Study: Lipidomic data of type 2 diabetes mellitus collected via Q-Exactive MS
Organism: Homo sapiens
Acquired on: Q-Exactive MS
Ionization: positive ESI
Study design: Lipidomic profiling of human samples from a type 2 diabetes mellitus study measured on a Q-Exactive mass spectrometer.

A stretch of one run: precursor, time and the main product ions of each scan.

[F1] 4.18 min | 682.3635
57.0708[0.14]
83.0497[0.15]
91.0553[0.02]
92.0201[0.08]
92.0254[0.02]
105.0708[0.02]
141.0696[0.02]
147.1164[0.13]
159.0804[0.02]
175.0163[0.02]
239.0470[0.09]
337.0239[0.44]
393.0869[0.17]
469.1203[0.08]
525.1802[0.36]
581.1694[0.02]
581.2434[0.74]
582.2449[0.04]
637.3058[0.86]
638.3113[0.11]
640.3152[0.03]
682.3632[1.00]

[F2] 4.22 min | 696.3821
57.0707[0.04]
59.0612[1.00]
60.0816[0.89]
83.0498[0.04]
147.1169[0.04]
239.0459[0.02]
337.0236[0.11]
393.0849[0.05]
469.1186[0.03]
525.1801[0.09]
581.2431[0.16]
637.3056[0.22]
696.3801[0.08]

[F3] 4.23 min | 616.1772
57.0705[0.01]
59.0499[0.01]
61.9075[0.02]
89.0602[0.06]
177.1103[0.01]
196.8727[0.01]
252.1855[0.01]
497.1437[0.01]
498.1509[0.26]
499.1519[0.03]
508.2695[0.01]
557.1635[0.50]
558.1672[0.05]
597.1410[0.01]
616.1770[1.00]

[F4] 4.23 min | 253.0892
59.0612[1.00]
81.0705[0.05]
108.9268[0.32]
116.9683[0.50]
126.9373[0.06]
132.9633[0.11]
150.9561[0.02]
168.9839[0.27]
193.0023[0.05]
195.0362[0.49]
211.0311[0.02]

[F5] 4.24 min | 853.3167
92.0226[0.04]
98.0970[0.02]
217.0181[1.00]
218.0221[0.02]
557.1633[0.07]
558.1646[0.05]
614.1611[0.04]
616.1767[0.17]
617.1785[0.11]
659.2873[0.30]
660.2898[0.05]

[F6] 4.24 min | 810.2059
98.0968[0.03]
156.1382[0.07]
174.1489[0.03]
498.1503[0.12]
557.1638[0.39]
558.1675[0.06]
615.1726[0.03]
616.1768[1.00]
617.1794[0.14]
810.2062[0.05]

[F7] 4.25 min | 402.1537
69.0453[0.05]
70.0533[0.16]
83.0610[0.04]
84.0687[0.05]
89.0602[0.05]
92.0215[0.06]
105.0704[0.16]
173.0215[0.05]
174.1496[0.04]
188.0676[0.04]
198.0537[0.04]
200.0692[0.05]
212.0689[0.04]
216.0635[0.07]
229.0948[0.05]
241.0951[0.17]
262.0849[0.04]
267.0732[0.04]
331.1317[0.04]
374.1474[1.00]
375.1492[0.10]
402.1527[0.18]

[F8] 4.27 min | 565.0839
89.0603[0.12]
116.9683[0.57]
118.9840[0.04]
133.0860[0.05]
134.9787[0.03]
152.9891[0.02]
159.0150[0.03]
184.8560[0.04]
192.8978[0.03]
195.0362[1.00]
268.9499[0.08]
310.9975[0.05]
329.0084[0.09]
353.0443[0.04]
371.0544[0.61]
372.0579[0.04]
547.3339[0.03]

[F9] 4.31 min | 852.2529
89.0600[0.02]
498.1488[0.12]
557.1647[0.37]
558.1655[0.05]
616.1767[1.00]
617.1792[0.11]
852.2426[0.05]

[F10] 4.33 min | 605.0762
116.9681[0.20]
195.0365[0.20]
217.0181[1.00]
411.0467[0.06]
411.2488[0.02]

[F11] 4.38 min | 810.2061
92.0212[0.03]
498.1504[0.11]
557.1638[0.36]
558.1697[0.05]
616.1769[1.00]
617.1797[0.16]
810.2072[0.06]

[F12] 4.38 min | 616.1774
61.9075[0.02]
73.0291[0.02]
89.0602[0.02]
116.9682[0.01]
195.0367[0.02]
348.2537[0.01]
415.4011[0.01]
449.6728[0.01]
498.1509[0.29]
499.1556[0.04]
535.3301[0.01]
543.1505[0.02]
557.1637[0.47]
558.1669[0.05]
616.1769[1.00]

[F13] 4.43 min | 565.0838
89.0602[0.06]
116.9683[0.58]
118.9839[0.03]
133.0858[0.03]
134.9784[0.03]
159.0149[0.02]
184.8557[0.03]
192.8976[0.03]
195.0362[1.00]
196.0399[0.03]
268.9502[0.06]
310.9965[0.04]
329.0075[0.10]
353.0420[0.03]
371.0544[0.68]
372.0555[0.04]
547.3310[0.03]

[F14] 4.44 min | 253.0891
59.0612[1.00]
98.9848[0.03]
108.9269[0.27]
116.9683[0.46]
126.9375[0.04]
132.9630[0.09]
168.9841[0.20]
193.0031[0.03]
195.0363[0.40]

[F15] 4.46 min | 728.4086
57.0707[0.04]
59.0612[1.00]
60.0817[0.14]
83.0498[0.24]
92.0222[0.04]
147.1171[0.03]
175.0154[0.03]
181.0260[0.34]
189.0317[0.09]
227.0472[0.08]
245.0934[0.04]
257.0571[0.02]
283.1091[0.04]
313.1198[0.18]
369.1825[0.29]
370.1864[0.03]
557.2062[0.13]
613.2697[0.17]
614.2719[0.02]
669.3308[0.47]
670.3364[0.09]
728.3994[0.25]

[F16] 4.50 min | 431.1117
59.0613[0.05]
60.0816[0.10]
81.0706[0.02]
83.0864[0.03]
85.0653[0.03]
95.0860[0.04]
109.1016[0.02]
116.9683[1.00]
134.9786[0.09]
195.0362[0.88]
195.8332[0.02]
237.0829[0.85]
353.7776[0.02]
394.2946[0.03]
412.7029[0.02]
413.3445[0.03]

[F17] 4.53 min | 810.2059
498.1489[0.14]
557.1638[0.42]
558.1604[0.06]
616.1769[1.00]
617.1782[0.16]
810.2066[0.06]

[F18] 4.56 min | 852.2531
86.9647[0.02]
92.0188[0.05]
92.0244[0.04]
104.1073[0.03]
161.8561[0.02]
185.0033[0.02]
381.0283[0.03]
398.2191[0.03]
498.1517[0.15]
557.1628[0.42]
558.1635[0.09]
616.1773[1.00]
617.1765[0.15]
657.4553[0.03]
721.0216[0.03]

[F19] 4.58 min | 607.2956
89.0603[0.12]
104.1069[0.03]
146.0636[0.03]
195.0358[0.04]
217.0179[1.00]
218.0202[0.04]
301.1417[0.04]
376.3189[0.11]
377.3221[0.06]
387.3240[0.03]
412.2944[0.05]
413.2650[0.59]
414.2756[0.04]
564.1950[0.03]

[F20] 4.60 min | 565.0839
89.0604[0.07]
116.9683[0.59]
118.9838[0.04]
133.0858[0.04]
134.9782[0.02]
159.0152[0.02]
184.8561[0.04]
192.8974[0.03]
195.0362[1.00]
196.0391[0.02]
268.9494[0.06]
310.9969[0.07]
329.0074[0.10]
353.0443[0.02]
371.0543[0.71]
372.0585[0.04]
547.3315[0.02]

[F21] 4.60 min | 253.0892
59.0612[1.00]
108.9269[0.24]
116.9682[0.47]
126.9372[0.05]
132.9631[0.08]
150.9556[0.03]
168.9840[0.15]
193.0032[0.03]
195.0362[0.43]

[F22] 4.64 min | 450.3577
57.0707[0.04]
59.0612[0.21]
60.0816[1.00]
71.0863[0.05]
149.0235[0.21]
150.0267[0.03]
167.0344[0.03]
184.0733[0.19]
321.0294[0.03]
377.0925[0.06]
433.1528[0.03]

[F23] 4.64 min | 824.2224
70.0222[0.04]
498.1497[0.15]
499.1552[0.02]
557.1638[0.18]
558.1661[0.03]
571.1788[0.16]
572.1810[0.02]
630.1923[1.00]
631.1962[0.14]
824.2236[0.04]

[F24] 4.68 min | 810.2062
92.0223[0.04]
177.0911[0.04]
184.0734[0.05]
498.1496[0.09]
499.1515[0.02]
557.1633[0.40]
558.1634[0.05]
616.1769[1.00]
616.2808[0.02]
617.1817[0.13]
810.1966[0.06]

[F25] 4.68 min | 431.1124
60.0815[0.04]
89.0601[0.03]
92.0204[0.11]
92.0255[0.02]
95.0861[0.03]
113.0968[0.02]
116.9683[1.00]
134.9784[0.09]
142.1250[0.02]
195.0364[0.72]
237.0825[0.67]

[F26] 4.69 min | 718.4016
60.0815[0.03]
86.0971[0.13]
104.1071[0.03]
125.0000[0.07]
184.0734[1.00]
524.3713[0.28]
525.3722[0.03]

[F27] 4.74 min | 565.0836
89.0603[0.08]
116.9683[0.57]
118.9840[0.04]
133.0863[0.03]
134.9787[0.03]
159.0149[0.03]
184.8560[0.03]
195.0362[1.00]
268.9494[0.08]
310.9966[0.05]
329.0073[0.11]
353.0439[0.03]
371.0544[0.73]
372.0573[0.02]
547.3300[0.02]

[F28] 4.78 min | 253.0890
59.0612[1.00]
92.0212[0.05]
108.9269[0.27]
116.9683[0.36]
126.9374[0.04]
132.9630[0.09]
150.9555[0.04]
168.9841[0.21]
195.0363[0.46]
211.0313[0.03]

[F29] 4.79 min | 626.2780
217.0181[1.00]
218.0209[0.03]
238.9998[0.04]
396.2719[0.11]
432.2483[0.23]
433.2510[0.03]

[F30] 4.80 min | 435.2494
71.0861[0.03]
149.0228[0.06]
170.0425[0.04]
360.3242[0.04]
396.2720[1.00]
397.2752[0.42]
398.2779[0.13]
435.2497[0.91]

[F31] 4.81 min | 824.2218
70.0223[0.04]
92.0237[0.03]
184.0734[0.07]
413.2681[0.08]
414.2688[0.02]
498.1501[0.15]
557.1642[0.21]
571.1791[0.18]
630.1923[1.00]
631.1978[0.15]
824.2174[0.02]

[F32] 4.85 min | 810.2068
86.0969[0.03]
92.0229[0.06]
104.1074[0.02]
184.0734[0.12]
498.1486[0.14]
557.1630[0.43]
558.1650[0.06]
616.1767[1.00]
617.1788[0.13]
784.0089[0.02]
810.2095[0.03]

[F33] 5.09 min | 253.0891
59.0612[1.00]
108.9269[0.24]
116.9683[0.51]
126.9372[0.05]
132.9634[0.08]
150.9560[0.02]
168.9840[0.23]
195.0362[0.39]

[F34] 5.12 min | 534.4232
102.0553[0.03]
116.9683[1.00]
134.9788[0.08]
152.9893[0.04]
195.0363[0.87]
237.0830[0.87]
238.0872[0.03]
298.3472[0.39]
299.3513[0.03]

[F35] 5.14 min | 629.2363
73.0291[0.06]
89.0604[0.02]
92.0197[0.06]
299.1123[0.03]
299.1417[0.02]
331.1030[1.00]
332.1060[0.06]
343.1031[0.32]
629.2352[0.40]

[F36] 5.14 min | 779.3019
116.9682[0.19]
195.0363[0.26]
271.1443[0.04]
298.3466[0.03]
299.1390[1.00]
300.1423[0.08]
463.1566[0.04]
475.1571[0.04]
585.2687[0.03]

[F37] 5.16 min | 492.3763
116.9682[0.07]
195.0362[0.10]
298.3467[1.00]
299.3499[0.11]

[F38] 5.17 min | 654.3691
57.0707[0.10]
92.0215[0.07]
143.0854[0.05]
147.1165[0.10]
165.0311[0.84]
173.0365[0.10]
229.0984[0.02]
239.0836[0.03]
241.0626[0.18]
297.1255[0.21]
337.0242[0.06]
353.1876[0.48]
354.1913[0.02]
393.0859[0.02]
525.2117[0.09]
581.2850[0.27]
582.2792[0.03]
637.3428[1.00]
638.3466[0.17]

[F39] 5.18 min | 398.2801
55.0550[0.03]
69.0704[0.02]
73.0656[0.03]
92.0234[0.03]
115.0755[0.13]
141.8800[0.02]
183.9857[0.02]
296.3315[0.03]
348.2867[0.05]
362.3026[1.00]
363.3064[0.09]
380.3896[0.03]
381.3370[0.03]
398.2814[0.38]

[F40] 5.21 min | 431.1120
58.0331[0.03]
60.0817[0.04]
85.0654[0.04]
90.9771[0.04]
92.0204[0.16]
116.9683[1.00]
117.9721[0.03]
134.9781[0.05]
152.9890[0.03]
195.0363[0.90]
196.0404[0.04]
237.0829[0.66]
310.6709[0.03]
311.2941[0.06]
413.3444[0.03]

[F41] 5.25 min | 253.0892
59.0612[1.00]
108.9270[0.32]
116.9682[0.48]
126.9372[0.07]
132.9629[0.09]
150.9557[0.05]
150.9736[0.04]
168.9840[0.22]
195.0361[0.46]

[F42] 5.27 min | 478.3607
116.9683[0.56]
134.9788[0.03]
195.0362[1.00]
196.0391[0.03]
284.3312[0.21]

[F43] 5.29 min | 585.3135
73.0290[0.02]
116.9683[0.68]
134.9787[0.02]
152.9891[0.02]
195.0362[1.00]
196.0394[0.02]
271.1443[0.03]
299.1391[0.39]
300.1429[0.04]
540.3808[0.04]
541.3842[0.03]

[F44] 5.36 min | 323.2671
69.0706[0.08]
82.8887[0.06]
83.0223[1.00]
105.9185[0.06]
134.8411[0.05]
240.2683[0.42]
263.2335[0.09]
323.2672[0.70]

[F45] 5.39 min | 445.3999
59.0612[0.96]
60.0564[0.08]
60.0816[1.00]
81.0705[0.03]
95.0859[0.03]
410.2879[0.21]

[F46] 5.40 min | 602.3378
81.0192[0.75]
92.0206[0.08]
94.0268[0.29]
108.0423[0.07]
122.0574[0.03]
150.0892[0.07]
164.1045[0.09]
178.1204[0.07]
184.0728[0.07]
192.1362[0.07]
206.1514[0.06]
217.0179[1.00]
220.1667[0.11]
221.1747[0.99]
222.1817[0.12]
248.1629[0.07]
250.1775[0.90]
251.1812[0.07]
266.1725[0.32]
362.3020[0.14]
406.2944[0.11]
408.3094[0.16]

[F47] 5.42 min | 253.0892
59.0612[1.00]
108.9269[0.23]
116.9683[0.42]
126.9372[0.04]
132.9630[0.07]
150.9556[0.03]
168.9841[0.12]
195.0362[0.43]
211.0312[0.02]

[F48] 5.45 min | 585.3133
60.0815[0.03]
89.0603[0.02]
116.9683[0.76]
134.9784[0.03]
152.9891[0.02]
195.0362[1.00]
217.0178[0.02]
299.1391[0.47]
300.1430[0.03]

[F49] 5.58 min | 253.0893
59.0612[1.00]
92.0224[0.02]
108.9269[0.26]
116.9682[0.42]
126.9370[0.05]
132.9630[0.08]
150.9557[0.04]
168.9840[0.19]
195.0363[0.49]
211.0315[0.03]

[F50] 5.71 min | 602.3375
81.0192[0.36]
92.0216[0.05]
94.0269[0.15]
104.1073[0.05]
108.0424[0.04]
150.0889[0.05]
164.1046[0.04]
178.1203[0.05]
184.0740[0.05]
192.1357[0.04]
206.1517[0.06]
217.0180[1.00]
220.1672[0.05]
221.1750[0.59]
222.1803[0.06]
249.1695[0.05]
250.1520[0.02]
250.1777[0.50]
266.1726[0.15]
294.1678[0.02]
362.3020[0.11]
408.3089[0.04]

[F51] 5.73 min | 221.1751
58.0659[0.04]
81.0192[1.00]
90.9772[0.13]
92.0211[0.11]
94.0268[0.62]
95.0351[0.07]
95.0859[0.03]
98.9758[0.21]
107.0856[0.03]
108.0425[0.15]
116.9862[0.04]
118.9839[0.26]
119.0493[0.03]
122.0578[0.04]
136.0736[0.04]
137.0816[0.03]
150.0886[0.09]
158.0126[0.08]
161.0312[0.10]
161.1322[0.03]
164.1050[0.11]
178.1215[0.17]

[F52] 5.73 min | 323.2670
62.9825[0.22]
69.0708[0.03]
83.0222[1.00]
83.0859[0.02]
92.0230[0.08]
237.8219[0.02]
240.2685[0.21]
263.2347[0.15]
282.2782[0.17]
283.2758[0.02]
323.2672[0.61]

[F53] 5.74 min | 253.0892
59.0612[1.00]
108.9270[0.05]
116.9683[0.38]
132.9634[0.02]
168.9841[0.03]
195.0362[0.48]

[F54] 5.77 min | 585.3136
59.0613[0.06]
92.0226[0.04]
116.9683[0.67]
134.9785[0.03]
195.0362[1.00]
217.0177[0.08]
299.1391[0.16]

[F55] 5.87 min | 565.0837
59.0611[0.02]
89.0604[0.07]
104.1072[0.02]
116.9682[0.57]
118.9840[0.05]
133.0859[0.04]
159.0145[0.03]
161.0305[0.02]
184.8559[0.03]
192.8977[0.03]
195.0362[1.00]
196.0399[0.02]
268.9491[0.06]
310.9965[0.07]
329.0073[0.08]
353.0440[0.04]
370.4315[0.03]
371.0543[0.74]
372.0579[0.04]
547.3301[0.02]

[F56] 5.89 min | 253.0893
59.0612[1.00]
98.9846[0.04]
108.9269[0.30]
116.9683[0.44]
126.9373[0.05]
132.9630[0.09]
150.9557[0.03]
168.9840[0.22]
193.0030[0.03]
195.0362[0.43]

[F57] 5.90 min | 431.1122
57.0706[0.02]
60.0815[0.12]
67.0120[0.02]
85.0654[0.03]
92.0205[0.08]
95.0859[0.03]
116.9683[1.00]
134.9783[0.09]
181.0844[0.03]
195.0361[0.83]
237.0828[0.81]
280.7064[0.02]
297.2789[0.03]
298.2799[0.02]
309.0411[0.03]
314.2553[0.02]

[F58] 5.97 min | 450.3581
57.0707[0.03]
59.0613[0.16]
60.0817[1.00]
71.0863[0.05]
73.0291[0.03]
89.0604[0.03]
149.0234[0.22]
167.0341[0.03]

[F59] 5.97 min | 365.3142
71.0867[0.02]
81.0702[0.02]
83.0221[0.04]
89.0602[0.02]
92.0214[0.04]
95.0860[0.03]
127.0852[0.02]
224.1378[0.02]
284.3325[0.03]
336.1725[0.02]
337.1751[0.02]
337.8347[0.02]
365.3137[1.00]

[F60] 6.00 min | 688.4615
58.9319[0.05]
89.0600[0.06]
89.9433[0.05]
92.0203[0.27]
99.0326[0.05]
116.9686[0.06]
195.0361[0.29]
256.1015[0.06]
525.3145[0.07]
688.4620[1.00]
